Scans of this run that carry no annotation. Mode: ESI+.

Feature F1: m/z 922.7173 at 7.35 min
mz,intensity
121.063,22
607.483,7
662.600,3
669.647,15
669.670,6
687.670,3
704.569,5
789.688,6
789.709,8
789.739,11
807.724,10
825.734,100
842.764,74
887.701,6
905.701,12
922.714,97

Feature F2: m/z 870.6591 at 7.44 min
mz,intensity
184.072,2
197.080,20
237.112,2
251.119,1
263.131,2
301.149,1
441.296,1
533.445,1
591.467,1
591.489,1
591.511,2
599.522,2
603.509,1
603.542,2
617.456,1
657.547,2
812.616,10
835.614,2
835.653,3
853.637,22
853.720,3
870.667,100

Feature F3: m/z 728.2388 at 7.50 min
mz,intensity
294.314,5
307.304,4
337.275,100
339.288,7
392.292,57
460.284,11
587.541,42
710.587,3

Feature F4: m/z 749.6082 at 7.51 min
mz,intensity
477.356,4
478.359,7
606.552,25
607.556,23
608.560,100

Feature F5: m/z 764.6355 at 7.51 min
mz,intensity
124.999,4
184.073,100
185.076,41
186.077,18
579.536,5
762.169,8

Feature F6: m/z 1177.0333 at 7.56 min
mz,intensity
311.258,20
313.273,6
339.290,16
549.488,26
567.500,4
575.502,33
584.521,39
593.515,9
610.539,100
1177.032,25

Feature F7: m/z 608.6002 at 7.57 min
mz,intensity
206.190,7
208.206,16
263.239,6
282.280,8
311.259,43
328.082,6
337.275,35
339.289,9
383.142,8
384.142,7
439.202,23
440.212,27
495.263,22
496.270,85
530.521,9
552.336,78
572.533,20
573.488,75
575.492,8
590.553,61
591.500,24
608.601,100

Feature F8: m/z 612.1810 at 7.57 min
mz,intensity
311.259,37
312.262,50
313.267,25
314.278,8
315.280,3
337.275,5
338.278,8
339.289,38
340.294,56
341.296,25
575.506,4
576.508,70
577.511,100
594.520,8
595.523,13
612.182,4

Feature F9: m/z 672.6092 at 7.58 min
mz,intensity
236.237,3
254.246,5
272.259,2
336.324,4
439.195,1
495.260,4
551.309,2
618.575,5
636.592,10
637.481,2
654.602,44
672.615,100

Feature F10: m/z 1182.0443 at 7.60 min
mz,intensity
588.534,64
589.536,87
615.496,68
616.501,23
1182.038,100

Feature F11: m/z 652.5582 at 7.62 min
mz,intensity
59.062,5
263.236,4
264.239,7
353.269,27
354.272,57
355.275,39
379.284,35
380.289,85
381.293,73
573.487,5
574.493,13
575.496,100
617.514,4
635.518,28

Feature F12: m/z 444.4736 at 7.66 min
mz,intensity
121.101,2
178.085,2
185.117,15
315.246,2
427.376,24
444.475,100

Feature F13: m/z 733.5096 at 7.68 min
mz,intensity
71.060,5
184.071,100
185.076,15
574.576,3
575.505,4
590.562,12
591.563,15
592.568,68
673.452,4
716.694,4
731.241,6

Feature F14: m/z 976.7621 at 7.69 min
mz,intensity
121.064,22
723.705,29
741.711,11
825.749,5
843.762,20
861.770,13
879.783,100
896.810,62
959.745,3
959.776,3
976.759,88

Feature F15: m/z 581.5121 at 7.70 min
mz,intensity
222.217,4
264.267,12
265.270,10
292.301,4
293.306,5
545.550,8
563.559,100

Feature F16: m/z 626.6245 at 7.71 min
mz,intensity
59.062,8
295.236,2
309.239,3
326.277,2
327.254,2
328.290,6
329.288,3
337.261,2
337.280,2
339.282,4
340.288,2
352.259,2
353.279,4
355.283,5
549.495,8
568.540,3
591.479,3
591.512,5
591.538,8
608.534,2
609.514,14
626.617,100

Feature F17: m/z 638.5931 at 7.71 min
mz,intensity
337.273,15
338.277,28
339.284,34
340.293,29
341.296,21
602.521,3
603.525,100
621.537,27

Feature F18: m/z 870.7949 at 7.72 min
mz,intensity
121.064,23
697.689,21
715.696,5
810.557,6
817.747,16
835.740,4
835.773,3
853.763,100
870.788,76

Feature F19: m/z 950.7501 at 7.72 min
mz,intensity
121.064,18
697.678,19
715.679,7
715.705,5
817.746,17
835.731,6
835.755,9
836.757,4
853.768,100
870.789,63
870.865,3
915.731,5
933.701,6
933.738,3
950.745,100

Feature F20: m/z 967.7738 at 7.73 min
mz,intensity
121.065,14
697.682,18
715.689,8
817.744,16
835.755,10
853.763,100
870.785,81
933.739,3
950.747,72

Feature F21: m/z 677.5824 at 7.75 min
mz,intensity
59.063,71
261.221,9
262.228,6
263.236,8
264.234,5
353.259,9
354.273,5
377.272,28
378.272,23
379.287,86
380.289,100
381.300,14
382.308,28
405.295,13
406.300,11
562.441,5
579.540,9
599.522,7
600.508,91
659.544,16
660.531,68
675.411,6

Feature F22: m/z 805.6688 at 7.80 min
mz,intensity
143.154,6
184.073,4
745.520,18
769.669,14
787.673,100

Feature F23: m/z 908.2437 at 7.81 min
mz,intensity
121.065,2
223.063,1
267.000,2
281.051,5
297.085,3
341.019,6
355.071,18
371.103,17
429.092,10
445.121,14
503.115,1
519.134,1
521.122,1
629.514,1
630.519,3
809.729,1
810.752,3
811.708,1
811.746,3
813.373,1
828.769,1
908.241,100

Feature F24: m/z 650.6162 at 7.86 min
mz,intensity
59.063,12
206.191,1
337.271,1
351.252,3
353.271,1
379.282,3
381.301,1
547.474,1
556.547,2
573.482,1
573.511,1
574.560,2
615.530,1
633.513,5
648.549,1
650.621,100

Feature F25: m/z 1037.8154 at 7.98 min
mz,intensity
137.059,9
751.733,17
769.740,8
787.761,3
869.770,10
887.786,24
905.792,11
923.807,78
940.830,100
1020.793,70
1037.806,58

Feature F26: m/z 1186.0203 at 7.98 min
mz,intensity
591.496,34
617.510,100
1186.024,48

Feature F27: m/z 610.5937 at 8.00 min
mz,intensity
311.260,44
313.270,4
337.272,5
339.290,46
575.502,100
593.501,3
593.526,6

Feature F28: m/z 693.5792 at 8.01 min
mz,intensity
59.063,16
293.182,1
295.192,1
321.214,3
413.257,1
414.264,1
415.283,1
576.573,2
578.517,1
594.588,1
633.476,4
693.577,100

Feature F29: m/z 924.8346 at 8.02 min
mz,intensity
121.064,26
751.733,27
769.744,9
853.792,5
871.792,27
889.797,13
907.813,100
924.839,86

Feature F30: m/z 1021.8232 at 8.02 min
mz,intensity
121.065,11
751.739,16
769.738,7
871.787,13
871.831,3
889.800,8
907.810,84
924.841,95
1004.797,100

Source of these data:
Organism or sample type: Aedes albopictus
Material: eggs
Method: QTOF positive mode
Treatment: short day photoperiod (8h light:16h dark), diapause
Time: 11 days post-oviposition
Title: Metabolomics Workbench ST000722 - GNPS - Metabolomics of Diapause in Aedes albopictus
